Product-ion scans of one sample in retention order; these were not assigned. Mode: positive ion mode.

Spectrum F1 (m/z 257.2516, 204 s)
114.968 46
121.087 36
152.947 47
167.917 54
184.937 35
199.940 36
200.952 55
213.921 36
214.953 37
216.938 100
234.927 40
235.953 38
236.931 47
237.938 47

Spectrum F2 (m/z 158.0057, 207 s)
57.990 29
88.954 100
97.959 55
106.967 43
115.967 53
117.936 47
122.960 33
124.974 37
133.978 62
134.941 45
136.077 33
138.941 48
142.050 38

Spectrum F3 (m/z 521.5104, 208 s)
364.275 48
395.488 53
419.947 50
424.454 88
442.487 60
445.342 52
450.789 48
451.495 86
451.986 76
452.484 58
454.028 48
458.914 45
498.511 49
507.504 100

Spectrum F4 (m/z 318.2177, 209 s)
101.951 54
140.913 43
141.112 41
187.106 45
197.013 43
205.132 100
227.888 61
238.993 49
243.925 53
252.871 43
254.939 48
263.921 54
265.138 40
298.846 41

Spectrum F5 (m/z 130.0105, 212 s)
100.009 85
117.956 65
120.927 100
127.919 12

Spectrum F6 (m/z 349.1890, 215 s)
96.083 85
111.073 87
172.958 67
199.915 83
215.891 75
215.932 65
238.989 87
248.121 78
257.845 78
273.016 70
284.916 100
294.086 90
310.904 72
322.378 77

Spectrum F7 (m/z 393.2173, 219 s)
134.067 44
149.027 100
153.026 52
177.124 56
179.788 67
205.132 46
235.975 59
238.833 41
292.862 41
314.893 45
320.837 43
327.866 46
356.860 52
391.193 50

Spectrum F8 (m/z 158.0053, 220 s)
96.946 64
97.955 62
99.046 49
106.964 70
113.959 50
115.971 47
116.982 73
120.132 50
124.972 60
133.980 100
134.952 49
137.974 47
143.074 46
154.141 78

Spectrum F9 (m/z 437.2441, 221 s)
164.919 68
213.113 88
255.117 60
271.118 65
290.910 63
291.871 88
296.878 100
306.839 81
308.830 60
333.860 75
336.911 58
342.854 82
386.855 70
423.322 75

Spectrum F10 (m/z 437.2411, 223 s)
245.102 22
284.966 25
318.882 20
343.261 18
352.851 22
365.388 25
365.860 20
368.893 18
380.838 20
396.897 18
403.167 20
408.821 21
412.993 18
437.236 100

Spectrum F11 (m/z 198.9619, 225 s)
100.954 35
106.993 33
127.953 35
138.956 100
140.954 36
140.973 33
142.033 35
156.965 67
158.969 32
166.954 35
169.084 81
174.979 31
175.971 31
196.924 33

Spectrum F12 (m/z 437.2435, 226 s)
110.033 63
117.067 76
156.146 66
206.883 66
232.906 66
304.855 78
308.931 90
317.912 81
330.896 100
334.868 81
343.360 68
345.850 83
355.875 66
435.215 63

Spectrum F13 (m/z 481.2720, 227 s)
139.009 30
183.034 37
283.074 41
305.947 47
309.127 28
324.988 32
334.839 38
347.410 40
352.982 29
383.308 100
394.799 44
396.818 38
399.141 33
462.099 29

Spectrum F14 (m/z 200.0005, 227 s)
115.941 26
117.932 19
120.950 41
121.093 18
122.951 18
138.954 21
139.951 20
140.071 20
140.961 32
156.964 67
169.067 18
174.972 100
176.971 25
176.994 25

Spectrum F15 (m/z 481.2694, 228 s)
185.159 61
242.107 75
301.138 71
316.884 55
320.979 79
352.844 57
360.829 70
385.075 62
395.178 100
397.004 64
405.917 80
440.829 88
474.889 62
479.284 57

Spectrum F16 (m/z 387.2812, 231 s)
149.029 21
169.026 32
176.108 27
178.123 32
205.130 100
206.137 37
268.888 20
273.141 31
282.914 22
288.883 31
300.986 27
327.870 27
339.213 33
358.862 27

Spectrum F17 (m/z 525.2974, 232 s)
229.082 67
261.215 69
342.833 67
350.929 96
352.818 91
353.308 75
372.399 69
385.951 95
405.837 100
416.897 87
460.821 67
465.357 84
479.145 87
488.289 76

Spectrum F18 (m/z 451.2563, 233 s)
120.079 69
178.124 62
189.017 70
244.158 49
267.122 59
292.838 56
302.912 66
303.852 52
319.245 53
334.868 56
344.881 75
348.807 49
349.186 100
385.834 53

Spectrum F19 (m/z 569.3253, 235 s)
173.076 29
203.119 24
326.947 35
329.952 27
338.045 39
371.405 25
405.998 24
413.273 30
420.335 30
435.290 23
458.338 29
460.027 35
488.254 24
569.318 100

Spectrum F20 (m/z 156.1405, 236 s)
88.954 41
106.958 40
114.955 47
115.968 100
116.933 32
117.054 26
124.972 54
133.982 62
135.940 18
136.959 21
143.073 49

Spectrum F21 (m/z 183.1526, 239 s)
47.956 53
97.957 51
100.954 39
101.949 70
116.931 34
116.971 43
117.930 39
120.950 100
124.965 42
133.982 37
134.944 43
141.034 25
155.982 34
174.983 39

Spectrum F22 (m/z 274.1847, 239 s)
109.054 29
171.102 32
172.937 28
184.111 61
185.122 100
186.114 34
191.945 30
198.932 31
199.937 29
200.117 34
214.950 33
216.942 55
225.150 31
274.188 73

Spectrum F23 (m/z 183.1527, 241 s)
106.961 43
114.958 45
116.972 44
120.953 66
124.972 43
130.949 46
133.980 100
138.966 45
143.983 53
152.974 62
156.971 52
160.923 44
163.962 55
174.976 47

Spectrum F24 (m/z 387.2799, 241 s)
120.964 16
136.077 10
178.125 15
186.114 10
186.967 10
205.131 100
206.130 18
259.119 10
284.916 11
289.882 15
309.246 12
321.828 10
325.218 10
364.278 10

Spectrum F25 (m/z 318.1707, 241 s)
107.858 28
134.097 24
135.007 32
202.099 22
205.131 100
206.131 22
212.109 22
216.977 23
238.876 23
243.938 29
276.963 26
278.907 26
288.948 46
316.185 36

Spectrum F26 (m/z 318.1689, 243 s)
53.038 30
61.953 25
133.085 27
178.123 25
202.111 40
205.132 100
206.136 26
221.948 26
222.943 29
230.969 32
241.962 25
259.933 29
271.922 27
272.897 29

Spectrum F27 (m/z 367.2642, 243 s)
121.067 17
134.942 14
149.022 15
156.134 14
173.008 15
183.147 21
185.116 100
186.119 13
187.114 13
192.881 16
194.901 13
205.848 13
218.096 15
229.939 16

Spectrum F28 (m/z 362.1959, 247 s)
133.089 19
137.059 19
156.139 41
177.108 19
183.147 38
219.084 19
265.159 24
279.057 21
291.899 21
296.867 20
337.862 23
346.391 27
359.682 22
362.191 100

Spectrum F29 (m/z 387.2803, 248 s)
178.120 24
179.125 4
196.130 2
205.132 100
206.133 11

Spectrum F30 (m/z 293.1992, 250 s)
114.092 36
126.973 24
156.133 35
175.112 35
193.121 30
194.084 46
207.132 52
209.128 26
211.144 29
212.096 59
213.095 33
216.128 26
230.110 100
239.111 54

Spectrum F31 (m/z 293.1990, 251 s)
138.128 20
160.131 33
193.122 28
194.085 36
211.128 19
212.098 100
230.106 81
230.930 23
239.112 42
248.117 33
257.123 27
269.923 19
273.220 19
275.131 20

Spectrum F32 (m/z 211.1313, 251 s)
93.070 46
119.061 45
126.978 55
130.078 60
130.983 54
138.045 67
148.949 49
153.051 48
171.069 100
194.081 52
194.098 61
202.130 73
203.928 59
204.918 68

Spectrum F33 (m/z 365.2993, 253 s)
100.075 42
156.138 100
157.140 82
183.151 55
185.114 88
198.051 43
199.921 41
203.051 41
245.919 43
261.054 42
300.952 47
304.956 47
331.381 46
339.866 44

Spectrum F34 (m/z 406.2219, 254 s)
83.917 21
133.085 16
223.097 13
271.089 15
279.207 14
296.000 19
338.887 15
350.922 16
363.876 18
375.193 17
403.211 16
403.717 18
404.695 21
406.218 100

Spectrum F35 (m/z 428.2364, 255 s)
133.085 10
166.093 7
172.953 7
177.124 8
179.060 7
188.100 8
271.099 8
285.067 7
291.110 8
306.874 7
332.012 7
390.099 8
425.718 7
428.230 100

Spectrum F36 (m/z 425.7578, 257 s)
124.079 69
133.092 95
163.111 59
204.790 51
213.962 45
243.888 51
251.919 45
263.139 45
265.151 47
310.350 100
331.023 56
352.370 44
387.047 44
424.236 44

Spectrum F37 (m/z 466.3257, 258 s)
125.099 35
209.131 35
228.162 34
238.141 36
296.826 40
319.032 35
323.187 38
337.258 100
363.830 39
374.819 36
390.796 36
396.850 35
412.291 52
413.276 39

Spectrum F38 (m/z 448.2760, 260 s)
103.035 84
133.087 86
164.924 86
168.072 100
191.066 80
194.987 70
265.080 68
294.957 84
301.014 86
347.879 76
389.993 100
405.224 76
414.856 88
427.333 78

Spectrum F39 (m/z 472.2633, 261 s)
111.069 22
149.131 26
155.101 19
166.091 27
188.101 23
367.205 26
384.658 18
397.758 20
402.252 23
410.836 20
411.381 19
413.269 20
434.912 22
472.257 100

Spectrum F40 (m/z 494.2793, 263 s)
144.079 60
166.094 100
177.113 51
188.100 47
239.091 51
295.935 54
312.084 44
327.152 41
377.846 41
385.971 44
422.369 44
435.842 44
459.562 49
492.763 51

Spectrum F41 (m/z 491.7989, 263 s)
124.086 75
133.087 70
136.056 82
166.084 75
322.207 95
355.849 79
360.395 100
404.455 75
405.164 72
427.394 75
431.382 84
454.812 81
455.211 75
460.808 81

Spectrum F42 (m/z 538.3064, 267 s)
103.045 35
124.079 34
133.087 33
160.070 30
188.098 33
270.159 32
431.387 34
451.491 40
456.031 31
459.156 32
460.052 33
494.838 32
507.495 32
538.299 100

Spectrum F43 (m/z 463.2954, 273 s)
133.101 31
173.102 30
199.145 63
223.154 30
227.146 50
255.172 52
295.238 31
302.885 31
319.243 47
337.251 50
385.353 30
395.238 35
412.284 100
412.367 31

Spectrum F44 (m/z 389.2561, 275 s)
115.030 10
120.084 10
121.039 9
149.021 18
193.124 8
205.130 8
214.131 9
245.894 9
263.743 11
293.885 10
323.161 9
358.196 9
374.969 10
389.250 100

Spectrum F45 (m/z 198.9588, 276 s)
116.976 72
122.952 37
128.964 31
133.099 30
138.963 43
140.959 99
150.958 37
156.966 78
157.023 37
158.969 34
159.117 31
166.954 31
174.973 100
194.923 30

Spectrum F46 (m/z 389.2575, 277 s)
112.076 22
149.027 43
159.019 22
199.057 22
242.866 20
248.827 21
259.840 26
269.891 20
281.900 24
284.177 23
316.902 21
341.394 23
387.239 21
389.252 100

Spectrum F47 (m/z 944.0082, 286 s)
115.013 100
324.160 85
594.633 67
644.737 85
663.131 60
718.320 87
738.571 87
755.625 70
777.080 80
791.684 52
835.310 80
843.002 47
851.628 75
941.418 77

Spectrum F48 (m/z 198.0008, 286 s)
106.995 32
116.968 29
121.069 28
129.956 26
134.938 29
138.951 50
138.969 37
139.951 34
140.956 29
156.966 100
158.973 32
171.109 43
174.978 60
176.976 34

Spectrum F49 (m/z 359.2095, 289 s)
105.032 36
124.053 51
171.960 38
196.929 38
214.950 38
243.869 55
250.194 39
272.888 37
287.070 46
287.202 37
298.884 38
323.230 43
340.229 43
359.204 100

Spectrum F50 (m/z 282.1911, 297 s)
91.053 17
101.985 18
120.081 16
142.083 16
184.114 100
184.136 18
185.118 17
195.035 22
212.150 21
212.936 16
223.948 20
224.144 26
233.894 17
240.182 20

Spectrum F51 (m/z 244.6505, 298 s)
106.040 55
109.029 66
109.101 69
132.104 61
137.061 76
140.142 58
160.118 81
173.139 53
183.937 61
200.943 70
207.106 57
209.146 57
226.180 100
231.929 65

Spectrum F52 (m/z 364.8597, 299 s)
101.058 53
139.126 46
140.144 55
218.957 44
220.882 52
244.034 62
251.872 54
253.229 52
282.890 53
312.091 100
319.202 52
324.096 51
330.954 51
349.074 47

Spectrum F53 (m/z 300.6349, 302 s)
100.996 71
141.077 86
158.110 69
165.092 76
176.108 81
179.078 68
180.068 76
191.030 71
231.153 69
232.942 73
243.782 86
253.140 77
255.182 90
256.919 100

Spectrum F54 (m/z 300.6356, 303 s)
150.137 36
159.125 45
163.060 44
208.955 36
221.115 35
231.141 45
234.972 40
235.130 36
239.085 43
244.133 100
257.244 39
259.090 49
259.930 35
273.061 35

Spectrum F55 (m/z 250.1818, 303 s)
97.989 30
128.045 32
132.053 30
133.961 33
145.100 30
164.921 37
180.940 32
191.036 30
197.133 35
200.946 36
210.090 33
213.060 30
234.948 100
237.150 31

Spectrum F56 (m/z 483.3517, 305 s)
125.052 48
132.065 50
225.171 46
237.128 49
261.106 83
295.244 75
319.247 43
320.249 57
337.250 47
387.062 47
406.383 44
412.284 100
413.285 75
417.418 55

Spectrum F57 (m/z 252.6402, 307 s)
142.064 48
165.092 39
169.052 35
197.130 47
198.929 96
203.076 46
204.107 34
206.045 34
209.093 44
213.119 38
216.927 69
218.887 35
234.948 100
249.958 37

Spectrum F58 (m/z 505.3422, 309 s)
114.133 14
145.064 14
171.011 12
221.000 16
278.077 10
283.081 12
317.200 10
323.212 11
420.028 12
437.185 12
438.526 11
441.867 11
486.264 11
505.335 100

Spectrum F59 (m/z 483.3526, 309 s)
149.136 31
225.171 31
241.167 39
250.141 39
262.246 31
291.148 31
337.253 49
347.964 32
352.216 31
412.282 100
413.290 81
414.329 34
428.061 38
458.044 31

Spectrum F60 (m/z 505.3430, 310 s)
208.036 81
216.113 98
235.080 62
267.129 64
269.861 75
278.144 64
295.210 64
296.182 64
308.865 67
353.926 75
405.048 71
423.519 65
453.261 70
486.260 100

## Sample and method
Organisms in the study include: Acropora, Porites
Mass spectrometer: maXis
Study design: Coral holobionts on remote reef islands were sampled along transects across the interface with competing algae or other corals. Samples A to E run from coral, through the interaction zone, into the competitor. The study tests how self versus non-self interactions change the coral metabolome.
Method: maXis qTOF positive mode
Setting: Flint island
Transect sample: C
Extract: 70% methanol
Material: coral or algae tissue disc
Data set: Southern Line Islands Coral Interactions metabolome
